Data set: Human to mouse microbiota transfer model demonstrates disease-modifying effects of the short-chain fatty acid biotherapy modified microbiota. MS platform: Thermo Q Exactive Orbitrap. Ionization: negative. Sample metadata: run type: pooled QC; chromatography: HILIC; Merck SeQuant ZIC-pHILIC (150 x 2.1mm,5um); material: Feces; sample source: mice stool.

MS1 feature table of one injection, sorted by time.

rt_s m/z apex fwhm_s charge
534 308.0788 3.8e5 29 -
534 137.0242 3.0e5 14 -
534 350.1091 2.8e5 14 -
534 317.0331 2.7e5 15 -
535 165.0304 7.8e5 20 -
535 421.1609 4.2e5 32 -
535 302.1241 3.6e5 23 -
535 228.0513 3.6e5 23 -
535 435.1771 3.5e5 16 -
535 398.1419 3.4e5 5 -
535 290.0968 3.4e5 15 -
535 236.0787 3.3e5 15 -
535 195.0885 3.3e5 12 -
535 235.1187 3.3e5 18 -
535 125.0435 3.0e5 15 -
535 415.1232 2.9e5 34 -
535 430.1821 2.7e5 11 -
535 255.0985 2.1e6 17 1
535 298.1061 9.8e5 17 -
535 143.0712 4.6e5 37 -
535 304.0825 3.5e5 15 -
535 326.0881 3.3e5 11 -
536 173.0817 1.9e6 39 -
536 292.0834 3.3e5 10 -
537 193.0173 1.2e6 19 -
537 368.0985 4.8e5 33 -
537 304.1513 4.3e5 43 -
537 254.1146 4.1e5 25 -
538 289.0928 2.6e6 54 -
538 358.1131 7.3e5 18 -
538 264.0180 4.1e5 19 -
538 207.0662 3.6e5 15 -
538 383.1630 3.3e5 17 -
538 345.1181 3.2e5 6 -
538 486.2094 3.1e5 25 -
538 221.0234 2.7e5 8 -
539 282.1098 8.1e5 64 -
539 346.1140 6.8e5 15 -
539 274.1408 4.7e5 46 -
539 415.1722 3.4e5 5 -
539 398.1678 3.4e5 11 -
539 197.0818 3.3e5 47 -
539 378.1653 3.1e5 20 -
539 359.0976 3.0e5 13 -
539 242.0126 2.9e5 15 -
539 105.0555 2.9e5 10 -
539 257.1142 2.9e5 16 -
540 147.0661 2.9e6 36 -
540 145.0657 9.3e5 13 -
540 109.0292 8.1e5 25 -
540 230.0658 7.9e5 54 -
540 341.1340 5.5e5 51 -
540 177.0765 4.5e5 45 -
540 352.1038 3.2e5 6 -
541 382.1614 1.5e6 25 -
541 141.0556 6.6e5 61 -
541 144.0300 6.4e5 17 -
541 376.1519 4.6e5 73 -
541 203.0924 4.5e5 89 -
541 177.0146 4.0e5 15 -
541 198.0228 3.6e5 12 -
541 224.9842 3.6e5 12 -
541 273.1339 3.4e5 98 -
541 381.1661 2.9e5 35 -
541 306.0970 2.9e5 8 -
541 337.0569 2.8e5 8 -
541 372.1292 2.8e5 5 -
542 267.1235 1.1e6 72 -
542 266.0664 9.8e5 47 -
542 184.0436 9.0e5 17 -
542 130.0508 8.5e5 32 -
542 413.0796 8.0e5 13 2
542 232.1186 7.9e5 22 -
542 338.0889 3.7e5 46 -
542 258.0617 3.1e5 20 -
542 296.1128 3.0e5 8 -
542 303.1439 2.8e5 9 -
542 432.1508 2.7e5 15 -
543 115.0399 1.3e6 25 -
543 267.1095 9.7e5 16 -
543 377.1558 5.9e5 34 -
543 150.0420 4.3e5 19 -
543 122.0246 3.9e5 43 -
543 557.1418 3.7e5 19 -
543 202.0437 3.3e5 19 -
543 153.0667 3.2e5 30 -
543 85.0293 3.0e5 54 -
544 117.0191 1.8e6 17 -
544 129.0192 1.4e6 20 -
544 208.0002 1.1e6 15 -
544 229.0980 7.4e5 17 -
544 421.1323 4.0e5 32 -
544 283.0463 3.7e5 23 -
544 188.1120 3.0e5 16 -
545 209.0818 1.0e6 11 -
545 219.7403 7.2e5 15 -
545 318.0659 4.7e5 28 -
545 157.0616 3.5e5 24 -
545 397.1616 3.4e5 20 -
545 263.0875 3.1e5 13 -
545 208.9924 6.5e5 15 -
545 239.0410 5.1e5 17 -
545 177.0532 4.7e5 12 -
545 170.0457 2.9e5 27 -
545 280.0818 2.9e5 19 -
546 177.0664 5.9e5 9 -
546 297.0360 3.6e5 18 -
547 266.1029 9.1e5 40 -
547 153.0559 3.9e5 50 -
547 285.0405 3.8e5 38 -
547 333.0283 2.8e5 22 -
548 155.0348 1.0e6 35 -
548 261.1091 7.1e5 38 -
548 314.1225 6.5e5 36 -
548 294.1459 6.0e5 15 -
548 437.1560 4.9e5 56 -
548 305.1603 4.4e5 132 -
548 247.0278 3.9e5 21 -
548 372.1284 3.7e5 7 -
549 166.0510 7.8e5 12 -
549 270.0707 6.8e5 16 -
549 269.1499 5.6e5 15 -
549 178.0870 4.2e5 18 -
549 276.1002 3.6e5 13 -
549 90.9711 3.1e5 30 -
549 228.0514 3.0e5 18 -
549 329.0666 3.0e5 11 -
549 331.1625 2.9e5 12 -
549 264.0874 2.8e5 15 -
550 234.0625 2.0e6 16 -
550 303.0725 1.1e6 62 -
550 156.0301 9.4e5 19 -
550 178.0178 7.5e5 16 -
550 232.0282 6.9e5 45 -
550 404.6957 4.6e5 17 -
551 148.0766 1.4e6 15 -
551 211.0280 1.0e6 16 -
551 256.1300 6.6e5 19 -
551 263.0343 5.1e5 15 -
551 391.1195 2.9e5 9 -
552 169.0617 1.8e6 25 -
552 221.0125 7.5e5 13 -
552 205.0352 6.6e5 18 -
552 291.0541 4.7e5 12 -
552 174.0407 3.8e5 42 -
552 280.0945 3.6e5 11 -
553 307.0496 1.0e6 16 -
553 144.0664 9.5e5 46 -
553 248.1139 5.3e5 19 -
553 374.1567 5.0e5 34 -
553 269.4617 4.3e5 15 -
553 252.0337 3.1e5 5 -
553 317.0862 2.9e5 10 -
553 353.1346 2.9e5 7 -
554 537.1237 1.4e6 17 1
554 298.5709 1.2e6 37 -
554 195.0772 6.9e5 34 -
554 833.8754 4.1e5 13 -
554 121.0405 3.3e5 27 -
555 191.0018 1.2e6 15 -
555 120.0453 6.7e5 16 -
555 292.0242 4.0e5 14 -
555 637.1393 3.2e5 25 -
555 306.1196 3.0e5 17 -
555 172.0454 1.7e6 19 2
555 268.0591 1.5e6 17 2
555 598.1480 1.5e6 48 1
555 404.1952 1.1e6 19 -
555 347.1243 8.6e5 20 1
555 239.1032 5.9e5 25 -
555 112.0402 5.1e5 35 -
555 342.1190 4.1e5 49 -
555 809.3934 3.3e5 16 -
555 261.0870 2.9e5 18 -
555 369.0491 2.8e5 13 -
555 739.4960 2.7e5 46 -
556 184.0613 1.8e6 21 -
556 285.0614 7.6e5 82 -
556 174.0557 7.2e5 15 -
556 251.0230 6.2e5 17 -
556 167.0018 4.9e5 14 -
556 332.0978 3.2e5 17 -
556 216.0775 3.0e5 13 -
556 385.2566 2.8e5 8 -
557 236.1036 1.2e6 20 -
557 267.0976 7.1e5 16 -
557 321.0822 4.7e5 32 -
557 344.1821 4.3e5 49 -
557 97.0292 3.0e5 12 -
557 530.1282 2.9e5 19 -
557 237.0876 2.8e5 12 -
558 268.0943 7.6e5 41 -
558 222.9739 7.5e5 15 -
558 390.0496 5.1e5 17 -
558 267.1352 3.6e5 35 -
558 349.1398 2.8e5 18 -
559 190.0177 3.0e6 19 -
559 182.0457 2.1e6 16 -
559 134.0471 1.8e6 15 -
559 191.0558 1.7e6 32 -
559 238.0831 1.5e6 20 -
559 138.0558 8.0e5 25 -
559 173.0929 5.1e5 27 -
559 248.0565 4.7e5 16 -
559 455.1402 4.7e5 25 -
559 185.1056 3.6e5 36 -
560 210.0405 7.4e5 16 -
560 235.0705 6.3e5 19 -
560 191.0824 5.1e5 15 -
560 135.0561 3.1e5 14 -
560 253.0358 2.7e5 17 -
561 114.0558 1.1e6 26 -
561 335.0604 6.5e5 14 -
561 399.5838 3.9e5 23 -
562 174.0770 1.5e6 91 -
562 121.0581 1.1e6 18 -
562 150.0558 8.6e5 25 -
562 214.0354 5.6e5 32 -
562 331.1185 3.7e5 23 -
562 282.0614 3.2e5 31 -
562 159.0772 3.0e5 23 -
562 179.0559 2.9e5 5 -
562 253.1305 2.8e5 14 -
563 276.0734 2.6e6 21 1
563 223.1084 1.1e6 18 -
563 370.1135 5.3e5 25 -
564 292.1400 2.5e6 28 -
564 116.0715 6.9e5 26 -
564 275.0713 5.8e5 15 -
564 131.0347 4.8e5 33 -
564 371.0765 4.7e5 10 -
564 392.1458 4.0e5 25 -
564 339.0718 3.9e5 18 -
564 123.0324 3.2e5 19 -
564 340.1393 2.8e5 12 -
564 407.1557 2.8e5 15 -
564 327.1673 2.7e5 18 -
564 120.0502 2.7e5 6 -
565 332.0775 1.9e6 17 1
565 273.0614 1.5e6 25 -
565 121.0293 1.1e6 15 -
565 371.2180 9.3e5 73 -
565 359.0977 4.3e5 50 -
565 316.0340 4.2e5 9 -
565 290.0964 3.0e5 11 -
565 181.0981 2.8e5 24 -
565 399.0815 9.6e5 19 -
565 145.0502 8.9e5 82 -
565 135.0449 6.4e5 39 -
565 249.0980 5.2e5 25 -
565 227.0227 4.2e5 20 -
565 407.1123 4.2e5 20 -
565 372.1884 4.2e5 35 -
565 430.0652 3.9e5 14 -
565 324.1393 3.5e5 17 -
565 199.0974 3.0e5 13 -
566 213.0515 1.3e6 19 -
566 117.0556 9.8e5 75 -
566 123.0450 8.6e5 19 -
566 225.0398 6.3e5 11 -
566 153.0375 3.6e5 19 -
566 201.0226 3.6e5 15 -
566 514.3254 3.2e5 46 -
566 799.1705 3.2e5 18 -
567 204.0510 1.5e6 25 -
567 271.1302 4.3e5 26 -
567 123.0562 3.8e5 32 -
567 397.1291 3.2e5 10 -
568 323.1366 2.0e6 30 -
568 267.0474 9.6e5 18 -
568 240.0279 7.4e5 15 -
568 201.0514 7.4e5 17 -
568 499.1654 3.8e5 35 -
568 301.1398 3.6e5 21 -
568 386.1090 3.3e5 12 -
568 293.1436 3.2e5 28 -
568 103.0398 3.0e5 36 -
569 126.0195 2.0e6 17 -
569 221.0454 6.8e5 16 -
569 403.1245 5.4e5 62 -
569 200.0645 5.4e5 31 -
569 306.0983 5.1e5 33 -
569 214.1195 3.8e5 17 -
569 389.1081 3.8e5 23 -
569 326.0881 3.7e5 35 -
569 238.1082 3.1e5 26 -
570 381.1304 3.4e5 22 -
571 246.0980 1.8e6 50 -
571 213.0879 1.2e6 21 -
571 110.0245 3.5e5 21 -
572 196.0283 2.8e6 17 -
572 203.1035 1.3e6 31 -
572 289.1407 9.0e5 16 -
572 187.0247 8.4e5 16 -
572 163.0398 5.0e5 17 -
572 144.1029 4.3e5 21 -
573 183.0659 2.2e6 17 -
573 403.1716 1.9e6 67 1
573 208.0283 1.4e6 16 -
573 205.0908 3.4e5 15 -
573 368.1458 3.0e5 25 -
574 164.0576 2.3e6 15 -
574 276.0509 6.6e5 22 -
574 233.0124 5.6e5 14 -
574 198.0232 4.8e5 16 -
574 279.1346 4.4e5 14 -
574 350.1088 3.8e5 33 -
574 353.1712 3.1e5 16 -
574 300.0721 3.0e5 15 -
575 222.9916 1.6e6 16 -
575 222.0774 5.7e5 18 -
575 352.1035 3.6e5 43 -
575 262.1294 3.0e5 16 -
575 133.0505 2.2e6 35 -
575 278.0692 8.0e5 40 -
575 162.0228 4.5e5 44 -
575 180.9811 4.3e5 23 -
575 827.1650 3.4e5 18 -
576 356.1469 7.4e5 44 -
576 351.1557 3.5e5 63 -
576 100.0038 3.4e5 14 -
577 302.0873 8.7e5 29 -
577 357.2503 5.1e5 41 -
577 368.0988 3.8e5 39 -
577 210.0880 3.5e5 18 -
577 539.1389 3.5e5 35 -
577 291.0720 3.5e5 45 -
577 413.5810 3.5e5 16 -
577 125.0354 3.4e5 15 -
577 479.2869 2.7e5 7 -
578 307.1297 1.2e6 19 1
578 209.0548 5.8e5 13 -
578 110.9578 4.8e5 15 -
578 142.0871 4.7e5 15 -
578 371.0976 2.8e5 47 -
578 225.0517 2.7e5 11 -
579 234.0980 1.1e6 15 -
579 246.0611 4.2e5 26 -
579 342.1184 3.4e5 8 -
579 139.0511 3.2e5 38 -
579 434.1678 2.7e5 15 -
579 383.1562 2.7e5 12 -
579 412.0547 2.7e5 12 -
580 342.1666 1.0e6 58 -
580 198.0880 7.8e5 27 -
580 273.0874 6.7e5 13 -
580 315.1202 5.4e5 53 -
580 112.0515 2.8e5 18 -
581 191.0017 1.3e6 16 -
581 236.0562 1.0e6 18 -
581 231.1236 9.6e5 24 -
581 206.0125 5.4e5 23 -
581 191.0197 4.6e5 22 -
581 256.1187 3.2e5 26 -
581 335.1245 3.0e5 25 -
582 186.0406 4.5e5 39 -
582 236.0674 3.5e5 25 -
582 356.0985 3.2e5 29 -
582 156.0300 2.9e5 22 -
582 382.1142 2.7e5 6 -
583 160.0613 2.8e6 37 -
583 220.0363 4.4e5 18 -
583 395.0975 2.9e5 50 -
584 245.0931 2.4e6 15 -
584 190.0719 1.0e6 80 -
584 449.1296 4.3e5 48 -
585 216.0510 2.5e6 21 -
585 176.9860 8.4e5 13 -
585 291.1090 5.4e5 20 -
585 189.0961 4.1e5 36 -
585 262.0578 3.6e5 22 -
585 466.0550 3.4e5 9 -
585 184.0249 3.0e5 19 -
585 206.9891 1.0e6 5 -
585 254.1025 8.4e5 18 -
585 477.1293 4.4e5 17 -
585 398.5758 4.1e5 41 -
586 258.0513 1.8e6 16 1
586 268.0467 2.8e5 14 -
586 331.1624 2.7e5 9 -
587 375.1189 5.1e5 14 -
587 147.0569 4.1e5 38 -
587 342.1314 3.8e5 37 -
587 797.1548 2.9e5 23 -
588 253.0827 5.8e5 20 -
588 216.0338 4.7e5 20 -
588 260.0770 3.9e5 36 -
588 271.0456 3.9e5 16 -
588 215.1034 3.8e5 35 -
589 200.0562 2.5e6 44 1
589 451.0656 2.1e6 17 1
589 327.1176 3.4e5 7 -
589 365.1532 2.8e5 12 -
589 341.0510 2.7e5 12 -
589 209.0455 2.7e5 9 -
590 353.0330 6.5e5 15 -
590 220.0642 5.5e5 25 -
590 282.0286 5.1e5 15 -
590 324.0225 3.9e5 22 -
590 160.0401 2.7e5 13 -
